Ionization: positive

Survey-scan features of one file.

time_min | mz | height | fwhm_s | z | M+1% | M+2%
17.09 | 554.530 | 6.3e1 | 10 | - | - | -
17.09 | 443.304 | 4.0e1 | 5 | - | - | -
17.09 | 512.476 | 3.4e1 | 6 | - | - | -
17.09 | 687.613 | 2.9e1 | 8 | - | - | -
17.09 | 362.911 | 2.8e1 | 5 | - | - | -
17.09 | 457.267 | 1.9e1 | 5 | - | - | -
17.10 | 421.312 | 3.3e1 | 4 | - | - | -
17.10 | 598.481 | 3.0e1 | 2 | - | - | -
17.10 | 693.667 | 2.5e1 | 5 | - | - | -
17.11 | 413.252 | 6.2e1 | 18 | - | - | -
17.11 | 652.621 | 5.9e1 | 9 | - | - | -
17.11 | 692.655 | 5.5e1 | 5 | - | - | -
17.11 | 702.640 | 4.9e1 | 3 | - | - | -
17.11 | 642.552 | 4.2e1 | 4 | - | - | -
17.11 | 572.478 | 4.0e1 | 8 | - | - | -
17.11 | 525.476 | 3.4e1 | 9 | - | - | -
17.11 | 774.720 | 2.3e1 | 7 | - | - | -
17.11 | 527.384 | 1.6e1 | 3 | - | - | -
17.12 | 694.445 | 6.2e1 | 6 | - | - | -
17.12 | 129.992 | 4.5e1 | 8 | - | - | -
17.12 | 683.589 | 2.6e1 | 6 | - | - | -
17.12 | 304.960 | 2.3e1 | 6 | - | - | -
17.12 | 611.475 | 2.2e1 | 4 | - | - | -
17.12 | 773.733 | 1.9e1 | 3 | - | - | -
17.12 | 646.580 | 8.4e1 | 6 | - | - | -
17.12 | 550.501 | 7.0e1 | 3 | - | - | -
17.12 | 605.531 | 5.6e1 | 8 | - | - | -
17.12 | 600.497 | 4.6e1 | 9 | - | - | -
17.12 | 859.524 | 2.8e1 | 4 | - | - | -
17.12 | 326.863 | 2.2e1 | 5 | - | - | -
17.13 | 602.518 | 7.3e1 | 44 | - | - | -
17.13 | 638.605 | 6.7e1 | 3 | - | - | -
17.13 | 666.638 | 5.5e1 | 6 | - | - | -
17.13 | 631.535 | 4.4e1 | 5 | - | - | -
17.13 | 586.499 | 4.1e1 | 4 | - | - | -
17.13 | 553.509 | 3.9e1 | 7 | - | - | -
17.13 | 487.336 | 2.6e1 | 2 | - | - | -
17.14 | 607.551 | 7.3e1 | 6 | - | - | -
17.14 | 718.654 | 5.3e1 | 8 | - | - | -
17.14 | 532.436 | 5.2e1 | 3 | - | - | -
17.14 | 686.148 | 3.9e1 | 7 | - | - | -
17.14 | 146.982 | 3.1e1 | 24 | - | - | -
17.14 | 667.541 | 2.1e1 | 4 | - | - | -
17.14 | 103.963 | 1.9e1 | 12 | - | - | -
17.15 | 621.564 | 6.8e1 | 15 | - | - | -
17.15 | 540.501 | 5.6e1 | 3 | - | - | -
17.15 | 563.488 | 5.2e1 | 9 | - | - | -
17.15 | 575.487 | 3.6e1 | 4 | - | - | -
17.15 | 537.486 | 3.6e1 | 4 | - | - | -
17.15 | 712.630 | 2.8e1 | 2 | - | - | -
17.15 | 514.499 | 1.9e1 | 5 | - | - | -
17.16 | 660.580 | 7.5e1 | 4 | - | - | -
17.16 | 616.535 | 7.3e1 | 9 | - | - | -
17.16 | 568.535 | 7.0e1 | 7 | - | - | -
17.16 | 644.562 | 6.7e1 | 18 | - | - | -
17.16 | 579.516 | 5.7e1 | 6 | - | - | -
17.16 | 623.593 | 4.8e1 | 3 | - | - | -
17.16 | 574.497 | 4.5e1 | 3 | - | - | -
17.16 | 581.544 | 4.4e1 | 7 | - | - | -
17.16 | 685.162 | 3.7e1 | 5 | - | - | -
17.16 | 859.561 | 2.7e1 | 5 | - | - | -
17.16 | 575.360 | 2.2e1 | 6 | - | - | -
17.16 | 915.399 | 1.7e1 | 4 | - | - | -
17.17 | 593.534 | 6.9e1 | 13 | - | - | -
17.17 | 617.534 | 6.4e1 | 4 | - | - | -
17.17 | 158.967 | 5.9e1 | 7 | - | - | -
17.17 | 628.526 | 4.8e1 | 13 | - | - | -
17.17 | 702.616 | 4.6e1 | 6 | - | - | -
17.17 | 507.423 | 2.3e1 | 3 | - | - | -
17.17 | 695.677 | 2.0e1 | 5 | - | - | -
17.17 | 566.843 | 1.7e1 | 3 | - | - | -
17.17 | 551.493 | 4.7e1 | 4 | - | - | -
17.17 | 700.596 | 4.6e1 | 5 | - | - | -
17.17 | 539.504 | 3.2e1 | 5 | - | - | -
17.17 | 545.448 | 2.9e1 | 8 | - | - | -
17.17 | 671.567 | 2.8e1 | 4 | - | - | -
17.17 | 186.143 | 2.3e1 | 7 | - | - | -
17.18 | 576.509 | 8.0e1 | 16 | - | - | -
17.18 | 265.954 | 7.6e1 | 11 | - | - | -
17.18 | 644.551 | 6.8e1 | 7 | - | - | -
17.18 | 657.560 | 3.8e1 | 7 | - | - | -
17.18 | 535.455 | 3.5e1 | 5 | - | - | -
17.18 | 894.410 | 1.6e1 | 3 | - | - | -
17.18 | 762.699 | 1.4e1 | 3 | - | - | -
17.19 | 576.499 | 7.1e1 | 6 | - | - | -
17.19 | 526.503 | 5.4e1 | 3 | - | - | -
17.19 | 273.159 | 5.1e1 | 11 | - | - | -
17.19 | 642.546 | 4.9e1 | 5 | - | - | -
17.19 | 553.515 | 4.1e1 | 3 | - | - | -
17.19 | 560.471 | 3.9e1 | 4 | - | - | -
17.19 | 102.091 | 2.3e1 | 4 | - | - | -
17.19 | 689.114 | 2.1e1 | 4 | - | - | -
17.20 | 524.484 | 5.5e1 | 14 | - | - | -
17.20 | 665.611 | 5.0e1 | 11 | - | - | -
17.20 | 614.527 | 4.6e1 | 2 | - | - | -
17.20 | 508.446 | 4.3e1 | 4 | - | - | -
17.20 | 498.467 | 3.1e1 | 12 | - | - | -
17.20 | 748.716 | 2.5e1 | 4 | - | - | -
17.21 | 662.599 | 8.5e1 | 20 | - | - | -
17.21 | 554.525 | 8.1e1 | 14 | - | - | -
17.21 | 652.610 | 7.2e1 | 5 | - | - | -
17.21 | 664.622 | 6.8e1 | 5 | - | - | -
17.21 | 536.483 | 6.3e1 | 10 | - | - | -
17.21 | 595.547 | 6.1e1 | 17 | - | - | -
17.21 | 603.508 | 5.6e1 | 5 | - | - | -
17.21 | 702.631 | 5.4e1 | 6 | - | - | -
17.21 | 522.464 | 5.2e1 | 5 | - | - | -
17.21 | 567.530 | 5.2e1 | 7 | - | - | -
17.21 | 569.544 | 3.6e1 | 6 | - | - | -
17.21 | 520.449 | 3.5e1 | 17 | - | - | -
17.21 | 554.383 | 1.6e1 | 5 | - | - | -
17.21 | 541.400 | 1.6e1 | 3 | - | - | -
17.22 | 646.569 | 7.3e1 | 5 | - | - | -
17.22 | 678.623 | 7.1e1 | 7 | - | - | -
17.22 | 642.541 | 5.5e1 | 10 | - | - | -
17.22 | 546.463 | 5.0e1 | 13 | - | - | -
17.22 | 611.590 | 4.9e1 | 5 | - | - | -
17.22 | 682.592 | 4.8e1 | 7 | - | - | -
17.22 | 684.567 | 3.3e1 | 4 | - | - | -
17.22 | 653.509 | 1.9e1 | 3 | - | - | -
17.23 | 688.617 | 6.4e1 | 5 | - | - | -
17.23 | 560.479 | 4.7e1 | 10 | - | - | -
17.23 | 587.482 | 4.3e1 | 5 | - | - | -
17.23 | 686.612 | 4.2e1 | 7 | - | - | -
17.23 | 539.492 | 4.1e1 | 5 | - | - | -
17.23 | 933.441 | 3.5e1 | 6 | - | - | -
17.23 | 494.432 | 3.3e1 | 6 | - | - | -
17.23 | 559.455 | 3.1e1 | 5 | - | - | -
17.23 | 712.606 | 3.0e1 | 5 | - | - | -
17.23 | 673.845 | 1.9e1 | 4 | - | - | -
17.23 | 660.593 | 7.2e1 | 8 | - | - | -
17.23 | 588.506 | 6.5e1 | 25 | - | - | -
17.23 | 591.523 | 6.1e1 | 13 | - | - | -
17.23 | 690.634 | 6.0e1 | 4 | - | - | -
17.23 | 577.494 | 5.6e1 | 4 | - | - | -
17.23 | 586.491 | 4.4e1 | 14 | - | - | -
17.23 | 537.483 | 3.2e1 | 5 | - | - | -
17.23 | 673.570 | 3.0e1 | 4 | - | - | -
17.23 | 571.442 | 2.4e1 | 11 | - | - | -
17.23 | 197.973 | 1.7e1 | 5 | - | - | -
17.24 | 666.625 | 7.8e1 | 7 | - | - | -
17.24 | 562.493 | 6.7e1 | 13 | - | - | -
17.24 | 691.634 | 4.5e1 | 9 | - | - | -
17.24 | 716.637 | 4.3e1 | 8 | - | - | -
17.24 | 700.609 | 4.2e1 | 7 | - | - | -
17.24 | 561.481 | 3.9e1 | 7 | - | - | -
17.24 | 693.649 | 3.3e1 | 5 | - | - | -
17.24 | 427.277 | 1.9e1 | 3 | - | - | -
17.25 | 638.595 | 8.5e1 | 9 | - | - | -
17.25 | 644.560 | 7.2e1 | 15 | - | - | -
17.25 | 581.533 | 6.2e1 | 6 | - | - | -
17.25 | 623.573 | 5.9e1 | 3 | - | - | -
17.25 | 637.592 | 5.4e1 | 3 | - | - | -
17.25 | 619.538 | 5.2e1 | 4 | - | - | -
17.25 | 597.467 | 3.3e1 | 5 | - | - | -
17.25 | 961.492 | 2.2e1 | 7 | - | - | -
17.26 | 677.620 | 4.9e1 | 3 | - | - | -
17.26 | 549.471 | 4.2e1 | 11 | - | - | -
17.26 | 182.187 | 3.1e1 | 5 | - | - | -
17.26 | 304.960 | 3.1e1 | 5 | - | - | -
17.26 | 566.851 | 2.7e1 | 11 | - | - | -
17.26 | 663.435 | 2.5e1 | 4 | - | - | -
17.27 | 568.539 | 8.2e1 | 21 | - | - | -
17.27 | 158.964 | 7.0e1 | 17 | - | - | -
17.27 | 643.531 | 5.9e1 | 8 | - | - | -
17.27 | 656.565 | 5.3e1 | 15 | - | - | -
17.27 | 589.503 | 5.3e1 | 6 | - | - | -
17.27 | 728.642 | 3.9e1 | 3 | - | - | -
17.27 | 420.295 | 2.7e1 | 7 | - | - | -
17.28 | 704.638 | 5.8e1 | 14 | - | - | -
17.28 | 487.330 | 3.3e1 | 7 | - | - | -
17.28 | 585.481 | 3.2e1 | 7 | - | - | -
17.28 | 528.515 | 2.8e1 | 5 | - | - | -
17.28 | 493.415 | 1.9e1 | 4 | - | - | -
17.28 | 562.486 | 6.9e1 | 5 | - | - | -
17.28 | 579.518 | 5.6e1 | 3 | - | - | -
17.28 | 672.589 | 5.5e1 | 12 | - | - | -
17.28 | 639.505 | 3.6e1 | 5 | - | - | -
17.28 | 744.653 | 3.5e1 | 7 | - | - | -
17.28 | 506.434 | 3.0e1 | 10 | - | - | -
17.29 | 607.557 | 6.7e1 | 6 | - | - | -
17.29 | 593.534 | 6.5e1 | 10 | - | - | -
17.29 | 536.472 | 6.1e1 | 5 | - | - | -
17.29 | 720.663 | 4.0e1 | 5 | - | - | -
17.29 | 575.488 | 3.8e1 | 4 | - | - | -
17.29 | 533.444 | 3.4e1 | 9 | - | - | -
17.29 | 523.466 | 3.0e1 | 12 | - | - | -
17.29 | 530.805 | 2.1e1 | 4 | - | - | -
17.30 | 577.502 | 6.0e1 | 7 | - | - | -
17.30 | 670.568 | 4.7e1 | 4 | - | - | -
17.30 | 551.497 | 4.3e1 | 8 | - | - | -
17.30 | 496.453 | 4.2e1 | 17 | - | - | -
17.30 | 775.472 | 3.6e1 | 5 | - | - | -
17.30 | 422.319 | 3.3e1 | 5 | - | - | -
17.30 | 339.326 | 3.2e1 | 10 | - | - | -
17.30 | 304.964 | 2.5e1 | 2 | - | - | -
17.30 | 555.528 | 2.5e1 | 4 | - | - | -
17.30 | 726.634 | 2.4e1 | 4 | - | - | -
17.30 | 217.097 | 1.7e1 | 8 | - | - | -
17.31 | 582.552 | 8.5e1 | 25 | - | - | -
17.31 | 568.533 | 8.2e1 | 4 | - | - | -
17.31 | 628.532 | 5.4e1 | 7 | - | - | -
17.31 | 631.540 | 5.2e1 | 8 | - | - | -
17.31 | 708.648 | 5.2e1 | 9 | - | - | -
17.31 | 649.585 | 5.1e1 | 3 | - | - | -
17.31 | 617.538 | 5.0e1 | 5 | - | - | -
17.31 | 698.580 | 3.5e1 | 9 | - | - | -
17.31 | 512.492 | 3.3e1 | 7 | - | - | -
17.31 | 740.626 | 2.8e1 | 8 | - | - | -
17.31 | 468.421 | 2.2e1 | 5 | - | - | -
17.32 | 419.300 | 6.0e1 | 6 | - | - | -
17.32 | 563.489 | 4.7e1 | 13 | - | - | -
17.32 | 129.992 | 4.4e1 | 17 | - | - | -
17.32 | 670.583 | 4.2e1 | 4 | - | - | -
17.32 | 659.585 | 3.7e1 | 8 | - | - | -
17.32 | 401.916 | 3.0e1 | 6 | - | - | -
17.32 | 576.862 | 1.9e1 | 5 | - | - | -
17.32 | 514.514 | 1.9e1 | 5 | - | - | -
17.32 | 569.805 | 1.5e1 | 3 | - | - | -
17.33 | 654.577 | 5.8e1 | 5 | - | - | -
17.33 | 611.575 | 4.2e1 | 4 | - | - | -
17.33 | 490.402 | 2.0e1 | 5 | - | - | -
17.33 | 365.869 | 1.9e1 | 5 | - | - | -
17.33 | 391.262 | 1.7e1 | 2 | - | - | -
17.34 | 574.491 | 5.8e1 | 15 | - | - | -
17.34 | 534.463 | 4.9e1 | 24 | - | - | -
17.34 | 612.495 | 4.5e1 | 4 | - | - | -
17.34 | 538.498 | 7.0e1 | 5 | - | - | -
17.34 | 702.632 | 5.9e1 | 11 | 1 | 58 | -
17.34 | 619.554 | 5.9e1 | 9 | - | - | -
17.34 | 635.572 | 5.5e1 | 5 | - | - | -
17.34 | 484.457 | 2.5e1 | 7 | - | - | -
17.34 | 530.439 | 1.8e1 | 6 | - | - | -
17.35 | 637.595 | 5.2e1 | 10 | - | - | -
17.35 | 587.497 | 4.2e1 | 8 | - | - | -
17.35 | 520.453 | 4.1e1 | 4 | - | - | -
17.35 | 597.565 | 3.7e1 | 6 | - | - | -
17.35 | 960.485 | 2.6e1 | 5 | - | - | -
17.35 | 103.962 | 1.7e1 | 7 | - | - | -
17.35 | 778.656 | 1.5e1 | 3 | - | - | -
17.36 | 524.478 | 5.9e1 | 15 | - | - | -
17.36 | 469.892 | 3.5e1 | 4 | - | - | -
17.36 | 675.608 | 3.3e1 | 9 | - | - | -
17.36 | 523.451 | 2.9e1 | 5 | - | - | -
17.36 | 719.628 | 2.6e1 | 5 | - | - | -
17.37 | 646.573 | 8.3e1 | 7 | 1 | 57 | -
17.37 | 265.953 | 7.6e1 | 12 | - | - | -
17.37 | 576.506 | 7.4e1 | 18 | - | - | -
17.37 | 658.578 | 6.4e1 | 6 | - | - | -
17.37 | 656.560 | 5.8e1 | 11 | - | - | -
17.37 | 574.482 | 5.1e1 | 4 | - | - | -
17.37 | 537.472 | 4.4e1 | 5 | - | - | -
17.37 | 549.479 | 3.7e1 | 5 | - | - | -
17.37 | 186.146 | 2.4e1 | 7 | - | - | -
17.37 | 627.604 | 1.6e1 | 4 | - | - | -
17.38 | 678.631 | 7.0e1 | 14 | - | - | -
17.38 | 605.534 | 6.9e1 | 24 | - | - | -
17.38 | 642.534 | 6.1e1 | 3 | - | - | -
17.38 | 601.494 | 5.1e1 | 14 | - | - | -
17.38 | 663.598 | 5.0e1 | 5 | - | - | -
17.38 | 631.555 | 4.3e1 | 3 | - | - | -
17.38 | 625.602 | 3.7e1 | 4 | - | - | -
17.38 | 701.610 | 2.5e1 | 10 | - | - | -
17.38 | 756.651 | 2.2e1 | 3 | - | - | -
17.38 | 492.417 | 2.1e1 | 7 | - | - | -
17.38 | 530.797 | 1.8e1 | 3 | - | - | -
17.38 | 673.847 | 1.6e1 | 3 | - | - | -
17.39 | 579.522 | 6.6e1 | 5 | - | - | -
17.39 | 526.489 | 5.2e1 | 8 | - | - | -
17.39 | 561.484 | 3.6e1 | 3 | - | - | -
17.39 | 504.403 | 1.7e1 | 5 | - | - | -
17.39 | 471.318 | 1.6e1 | 3 | - | - | -
17.39 | 607.554 | 6.3e1 | 5 | - | - | -
17.39 | 591.516 | 5.0e1 | 4 | - | - | -
17.39 | 704.647 | 4.5e1 | 4 | - | - | -
17.39 | 362.911 | 4.3e1 | 16 | - | - | -
17.39 | 469.900 | 3.9e1 | 7 | - | - | -
17.39 | 671.560 | 3.7e1 | 4 | - | - | -
17.39 | 697.593 | 2.2e1 | 5 | - | - | -
17.40 | 676.612 | 7.6e1 | 22 | - | - | -
17.40 | 550.499 | 7.1e1 | 3 | - | - | -
17.40 | 658.568 | 5.8e1 | 7 | - | - | -
17.40 | 589.507 | 5.0e1 | 6 | - | - | -
17.40 | 575.492 | 3.8e1 | 4 | - | - | -
17.40 | 730.647 | 3.3e1 | 5 | - | - | -
17.40 | 537.483 | 3.0e1 | 6 | - | - | -
17.40 | 681.657 | 2.1e1 | 6 | - | - | -
17.40 | 197.974 | 1.9e1 | 3 | - | - | -
17.41 | 623.395 | 6.1e1 | 5 | - | - | -
17.41 | 577.507 | 5.4e1 | 4 | - | - | -
17.41 | 700.614 | 4.9e1 | 4 | - | - | -
17.42 | 590.523 | 8.3e1 | 28 | - | - | -
17.42 | 661.591 | 4.9e1 | 4 | - | - | -
17.42 | 510.462 | 4.6e1 | 18 | - | - | -
17.42 | 572.482 | 3.4e1 | 3 | - | - | -
17.42 | 399.288 | 1.8e1 | 3 | - | - | -
17.43 | 624.597 | 7.8e1 | 11 | - | - | -
17.43 | 754.354 | 6.9e1 | 3 | - | - | -
17.43 | 645.542 | 5.6e1 | 4 | - | - | -
17.43 | 718.639 | 4.5e1 | 5 | - | - | -
17.43 | 1001.400 | 4.5e1 | 4 | - | - | -
17.43 | 689.606 | 3.0e1 | 4 | - | - | -
17.43 | 725.357 | 3.0e1 | 4 | - | - | -
17.43 | 717.652 | 2.2e1 | 5 | - | - | -
17.44 | 628.532 | 5.1e1 | 7 | - | - | -
17.44 | 1221.638 | 4.4e1 | 4 | - | - | -
17.44 | 716.631 | 4.4e1 | 6 | - | - | -
17.44 | 1023.579 | 3.7e1 | 5 | - | - | -
17.44 | 687.605 | 2.6e1 | 3 | - | - | -
17.44 | 124.091 | 1.6e1 | 8 | - | - | -
17.44 | 643.540 | 4.3e1 | 6 | - | - | -
17.44 | 520.454 | 3.4e1 | 8 | - | - | -
17.45 | 662.605 | 7.9e1 | 4 | - | - | -
17.45 | 534.456 | 5.3e1 | 5 | - | - | -
17.45 | 571.452 | 2.7e1 | 5 | - | - | -
17.45 | 466.400 | 2.1e1 | 6 | - | - | -
17.46 | 522.469 | 5.3e1 | 5 | - | - | -
17.46 | 567.516 | 5.0e1 | 7 | - | - | -
17.46 | 555.531 | 3.2e1 | 3 | - | - | -
17.47 | 646.572 | 8.5e1 | 22 | - | - | -
17.47 | 614.525 | 5.1e1 | 6 | - | - | -
17.47 | 102.133 | 3.4e1 | 14 | - | - | -
17.47 | 573.474 | 3.2e1 | 6 | - | - | -
17.47 | 569.546 | 3.2e1 | 4 | - | - | -
17.47 | 530.434 | 2.8e1 | 3 | - | - | -
17.47 | 511.458 | 2.8e1 | 3 | - | - | -
17.47 | 537.884 | 2.5e1 | 6 | - | - | -
17.47 | 500.479 | 2.1e1 | 4 | - | - | -
17.48 | 692.629 | 7.7e1 | 6 | - | - | -
17.48 | 649.589 | 5.2e1 | 12 | - | - | -
17.48 | 688.627 | 5.2e1 | 4 | - | - | -
17.48 | 705.646 | 4.1e1 | 5 | - | - | -
17.48 | 512.484 | 3.6e1 | 7 | - | - | -
17.48 | 304.959 | 3.0e1 | 6 | - | - | -
17.48 | 521.451 | 3.0e1 | 4 | - | - | -
17.48 | 699.585 | 2.4e1 | 3 | - | - | -
17.48 | 481.414 | 1.5e1 | 4 | - | - | -
17.49 | 564.512 | 7.7e1 | 6 | - | - | -
17.49 | 562.488 | 7.6e1 | 9 | - | - | -
17.49 | 577.498 | 5.0e1 | 7 | - | - | -
17.49 | 273.161 | 4.6e1 | 11 | - | - | -
17.49 | 583.546 | 3.9e1 | 5 | - | - | -
17.49 | 518.423 | 2.5e1 | 9 | - | - | -
17.49 | 507.433 | 2.5e1 | 9 | - | - | -
17.49 | 480.422 | 2.2e1 | 6 | - | - | -
17.49 | 508.893 | 1.6e1 | 5 | - | - | -
17.49 | 217.103 | 1.4e1 | 6 | - | - | -
17.50 | 630.546 | 7.1e1 | 8 | - | - | -
17.50 | 672.587 | 5.7e1 | 15 | - | - | -
17.50 | 565.512 | 5.5e1 | 14 | - | - | -
17.50 | 626.530 | 4.6e1 | 7 | - | - | -
17.50 | 586.486 | 4.4e1 | 7 | - | - | -
17.50 | 508.451 | 4.1e1 | 13 | - | - | -
17.50 | 561.467 | 3.9e1 | 8 | - | - | -
17.50 | 641.540 | 3.7e1 | 8 | - | - | -
17.50 | 639.600 | 3.7e1 | 2 | - | - | -
17.50 | 546.464 | 3.6e1 | 5 | - | - | -
17.50 | 543.444 | 1.9e1 | 4 | - | - | -
17.50 | 517.407 | 1.8e1 | 3 | - | - | -
17.50 | 505.413 | 1.8e1 | 3 | - | - | -
17.50 | 554.526 | 7.2e1 | 8 | - | - | -
17.50 | 619.551 | 6.4e1 | 8 | - | - | -
17.50 | 603.517 | 6.3e1 | 18 | - | - | -
17.50 | 686.598 | 5.2e1 | 4 | - | - | -
17.50 | 526.502 | 4.7e1 | 7 | - | - | -
17.50 | 675.601 | 3.9e1 | 4 | - | - | -
17.50 | 572.475 | 3.5e1 | 8 | - | - | -
17.50 | 683.567 | 2.6e1 | 4 | - | - | -
17.50 | 186.151 | 1.7e1 | 5 | - | - | -
17.51 | 562.498 | 6.9e1 | 8 | - | - | -
17.51 | 622.388 | 6.1e1 | 6 | - | - | -
17.51 | 581.531 | 5.7e1 | 3 | - | - | -
17.51 | 600.500 | 4.8e1 | 23 | - | - | -
17.51 | 560.467 | 4.2e1 | 6 | - | - | -
17.51 | 563.488 | 4.1e1 | 9 | - | - | -
17.51 | 498.472 | 2.7e1 | 5 | - | - | -
17.52 | 650.609 | 7.8e1 | 5 | - | - | -
17.52 | 553.505 | 5.4e1 | 11 | - | - | -
17.52 | 565.500 | 4.8e1 | 6 | - | - | -
17.52 | 539.493 | 3.8e1 | 8 | - | - | -
17.52 | 549.469 | 3.8e1 | 11 | - | - | -
17.52 | 684.592 | 3.7e1 | 5 | - | - | -
17.52 | 659.584 | 3.7e1 | 11 | - | - | -
17.52 | 714.621 | 3.6e1 | 14 | - | - | -
17.52 | 413.246 | 3.4e1 | 4 | - | - | -
17.52 | 528.512 | 2.7e1 | 9 | - | - | -
17.52 | 736.648 | 2.2e1 | 4 | - | - | -
17.53 | 550.496 | 8.2e1 | 18 | - | - | -
17.53 | 609.559 | 7.4e1 | 7 | - | - | -
17.53 | 536.473 | 6.3e1 | 3 | - | - | -
17.53 | 593.530 | 5.9e1 | 5 | - | - | -
17.53 | 524.486 | 5.6e1 | 7 | - | - | -
17.53 | 548.470 | 5.3e1 | 6 | - | - | -
17.53 | 663.607 | 4.9e1 | 4 | - | - | -
17.53 | 716.619 | 4.4e1 | 4 | - | - | -
17.53 | 546.458 | 4.2e1 | 9 | - | - | -
17.54 | 552.507 | 7.9e1 | 17 | - | - | -
17.54 | 607.546 | 7.2e1 | 28 | - | - | -
17.54 | 588.502 | 6.4e1 | 8 | - | - | -
17.54 | 617.528 | 5.4e1 | 11 | - | - | -
